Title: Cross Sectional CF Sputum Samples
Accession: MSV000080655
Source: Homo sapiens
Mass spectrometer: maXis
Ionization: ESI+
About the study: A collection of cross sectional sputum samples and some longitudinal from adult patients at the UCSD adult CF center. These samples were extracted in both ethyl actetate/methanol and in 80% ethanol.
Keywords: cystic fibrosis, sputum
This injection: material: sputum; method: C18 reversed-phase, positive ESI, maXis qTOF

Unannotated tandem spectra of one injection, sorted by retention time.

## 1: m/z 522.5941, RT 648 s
mz,intensity
85.0817,91
147.0033,96
162.9874,130
195.9708,104
198.1028,92
271.3121,94
283.2685,106
328.9752,89
332.1957,106
369.0499,91
371.1687,107
408.4285,101
443.2160,106
465.2629,104
468.2134,84
518.1725,84
520.5821,84
522.5930,999

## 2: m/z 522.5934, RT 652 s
mz,intensity
82.9276,62
83.9210,63
103.9939,65
113.0050,75
123.0223,69
127.0932,70
133.0727,81
177.1003,70
184.0675,70
190.9080,74
213.0015,65
270.3075,130
283.3286,74
349.2166,64
355.2757,99
381.3326,71
520.5642,146
522.5927,999

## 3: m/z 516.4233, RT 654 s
mz,intensity
82.0518,168
87.0721,123
95.0738,117
109.0819,155
127.0983,249
128.0994,215
155.1301,128
165.0421,139
188.0294,139
207.1238,123
229.1621,121
320.8519,130
327.2449,514
328.2462,247
355.2809,999
356.2851,319
471.4408,135
513.3149,137

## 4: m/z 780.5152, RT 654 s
mz,intensity
87.0257,92
89.0424,66
105.0550,71
137.0907,73
184.0622,123
219.1029,72
252.1973,67
319.1982,67
391.2728,74
433.9986,70
521.2179,74
523.2122,71
601.3973,72
692.3590,66
722.5551,999
723.0710,73
723.5590,440
724.5604,130

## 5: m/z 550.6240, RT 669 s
mz,intensity
162.9873,169
173.1069,169
176.0568,150
177.1083,145
195.9652,150
218.9130,248
226.9436,161
256.2545,153
281.2945,161
296.2452,155
296.8957,187
401.2327,155
466.5043,163
503.4896,148
518.4982,150
545.6140,169
548.5695,235
550.6232,999

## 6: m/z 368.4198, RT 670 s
mz,intensity
87.9538,82
101.0568,102
107.9626,86
138.0749,110
162.9799,98
168.0621,96
174.0002,130
224.0896,96
226.2613,120
264.2014,80
278.0732,118
294.1518,80
301.1242,112
311.2921,122
324.3240,163
325.3198,80
349.2171,90
368.4183,999

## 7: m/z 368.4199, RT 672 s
mz,intensity
90.9626,150
103.9919,124
124.0986,130
131.0755,124
150.0391,104
170.0186,118
172.0726,100
175.0164,91
176.0568,132
184.8722,100
196.1099,116
210.1129,138
213.9659,95
216.8223,136
245.1002,110
310.1529,93
324.3168,154
368.4176,999

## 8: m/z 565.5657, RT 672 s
mz,intensity
226.9414,253
242.9264,139
256.2577,139
281.2911,411
282.2701,627
283.2838,139
283.3454,156
284.2873,235
287.0821,134
291.1451,147
299.2934,136
309.3214,209
310.3029,999
311.3070,244
344.7693,134
375.2201,132
501.2706,134
520.5781,154

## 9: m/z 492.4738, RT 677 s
mz,intensity
90.9551,999
133.0680,637
149.9784,598
184.8751,676
188.9985,548
219.1178,529
224.2354,627
236.2277,548
236.2659,598
243.0506,578
259.0085,588
261.1212,578
264.2589,930
265.2632,598
270.2874,568
366.1686,637
430.3043,529
489.3260,529

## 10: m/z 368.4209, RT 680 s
mz,intensity
80.9335,146
82.9277,124
104.9939,109
133.0587,132
134.9921,117
145.0717,134
153.0422,134
166.0807,109
187.1146,109
189.1078,101
228.1041,111
231.0832,140
243.0009,105
251.0621,89
259.0212,105
279.1249,105
287.0217,132
368.4200,999

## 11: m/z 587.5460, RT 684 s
mz,intensity
80.9262,132
95.9889,134
103.9917,138
132.9736,130
134.9872,208
190.0063,130
208.8809,149
211.0212,128
212.9982,128
216.9163,347
218.9066,134
252.8728,153
254.0407,142
260.9213,134
267.0648,136
305.0653,138
321.9025,128
587.5437,999

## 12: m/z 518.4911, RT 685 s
mz,intensity
134.0027,541
138.0395,551
147.9930,495
170.9606,570
212.9982,691
217.0942,541
226.9430,514
229.9990,467
253.1372,495
262.2396,999
263.2486,598
271.1019,644
273.1483,467
311.0212,495
324.8947,532
341.0102,607
355.9200,467
515.5501,486

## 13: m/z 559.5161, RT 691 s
mz,intensity
90.9569,157
107.0719,166
132.9704,150
142.9245,159
147.0067,153
158.9513,231
162.9884,142
184.8749,131
190.9136,137
193.1948,118
198.8534,120
226.9408,118
228.8642,148
254.0982,137
264.2528,220
316.0308,135
553.4430,135
559.5126,999

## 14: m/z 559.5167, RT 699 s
mz,intensity
87.9576,126
90.9532,109
158.9563,113
162.0371,102
200.9476,96
208.8729,129
216.9106,102
226.9397,201
230.9715,102
234.9829,107
258.9893,115
263.2425,96
276.2297,109
317.8608,115
337.0981,111
356.9998,103
369.9940,111
559.5179,999

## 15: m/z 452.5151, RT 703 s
mz,intensity
85.0816,74
90.9569,144
107.0307,86
125.9347,74
147.0032,129
154.9950,105
213.1987,105
218.0651,105
221.0994,74
229.1147,140
243.1804,78
280.2050,97
289.1977,111
295.1033,113
366.4039,88
383.1710,109
421.1079,72
452.5141,999

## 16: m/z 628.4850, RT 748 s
mz,intensity
90.9567,77
158.9487,88
159.1016,75
162.9767,86
183.0435,80
226.9408,91
254.0405,73
265.2580,81
298.0160,86
312.9592,98
337.0932,75
366.8066,86
395.2729,91
520.6310,102
524.2569,81
560.5003,999
561.5028,618
562.5075,281

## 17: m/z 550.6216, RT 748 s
mz,intensity
81.0513,100
103.9916,97
162.9860,163
176.0537,112
226.9428,107
254.2771,95
268.2517,102
281.1237,105
282.2681,116
282.3097,137
282.3349,112
297.3198,97
298.3353,190
372.1563,105
394.3960,105
438.8353,97
472.3419,114
550.6245,999

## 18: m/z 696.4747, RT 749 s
mz,intensity
134.0808,98
135.0841,106
160.0182,119
181.0371,123
216.9095,108
218.9110,94
236.9763,109
243.9276,119
278.9081,94
311.2860,156
352.1194,103
373.1771,98
383.3336,104
436.4814,108
560.4958,999
561.4962,480
562.5095,154
655.4421,99

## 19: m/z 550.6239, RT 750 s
mz,intensity
80.9282,127
82.9259,102
134.0031,152
158.9518,217
198.2150,98
211.0392,98
282.2706,104
282.3043,170
284.2869,113
295.3191,132
295.9001,95
310.3459,106
351.1852,102
379.2787,93
466.5593,102
508.5430,179
548.5753,104
550.6251,999

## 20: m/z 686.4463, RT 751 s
mz,intensity
90.9554,161
134.9903,112
216.9169,198
218.9066,114
226.1484,96
226.9450,109
249.1358,132
271.2640,101
315.9437,107
346.8594,94
368.1926,93
510.9325,106
560.5034,999
561.5036,664
562.5018,102
625.6438,112
683.4713,97
686.4404,590

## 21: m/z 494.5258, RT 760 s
mz,intensity
48.9028,121
103.9901,138
150.9993,136
158.9519,125
166.9969,121
168.1602,130
175.0220,166
176.0555,121
184.0679,140
242.2423,151
254.2723,207
270.3112,138
301.2072,134
317.1632,136
327.3048,123
455.2797,147
456.9227,123
494.5269,999

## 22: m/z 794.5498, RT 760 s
mz,intensity
85.0855,171
129.0509,150
130.0826,894
132.0871,309
134.0558,207
136.0698,159
184.0661,288
233.0126,169
269.2469,159
380.9843,150
414.7772,145
430.9070,169
551.3280,338
553.3317,152
607.3864,999
608.3936,171
663.4515,304
664.4598,361

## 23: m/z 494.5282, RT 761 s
mz,intensity
121.0677,83
132.9763,76
147.0017,81
176.0529,132
184.8790,97
207.0496,101
226.9408,84
233.0459,85
254.2749,113
256.2590,168
268.2886,85
270.2768,89
371.1538,88
425.2924,76
464.5134,83
488.3857,81
492.8374,80
494.5275,999

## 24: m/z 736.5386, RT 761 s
mz,intensity
87.0258,136
134.9911,192
162.0397,181
184.0634,999
185.0655,197
216.9103,242
226.9406,378
231.0592,136
239.1551,148
247.1153,136
260.9447,141
270.9621,150
276.9507,202
407.9309,166
436.7616,138
551.3203,232
553.5747,155
607.4386,213

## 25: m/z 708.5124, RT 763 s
mz,intensity
147.0012,110
216.9116,141
387.9969,110
470.4278,121
495.2611,445
496.2633,144
551.3226,776
552.3281,405
577.0457,120
586.5132,112
607.3899,999
608.3921,233
609.3984,125
610.4009,136
663.4468,399
663.5510,113
664.4526,235
668.7804,110

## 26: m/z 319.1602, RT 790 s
mz,intensity
135.0473,105
171.0803,139
182.8851,109
197.0797,107
198.0802,144
209.1167,117
211.0906,109
212.0986,109
213.1039,292
236.0924,146
237.1036,400
249.1156,139
261.0846,135
263.1153,107
277.1385,161
278.1294,168
279.1281,130
319.1583,999
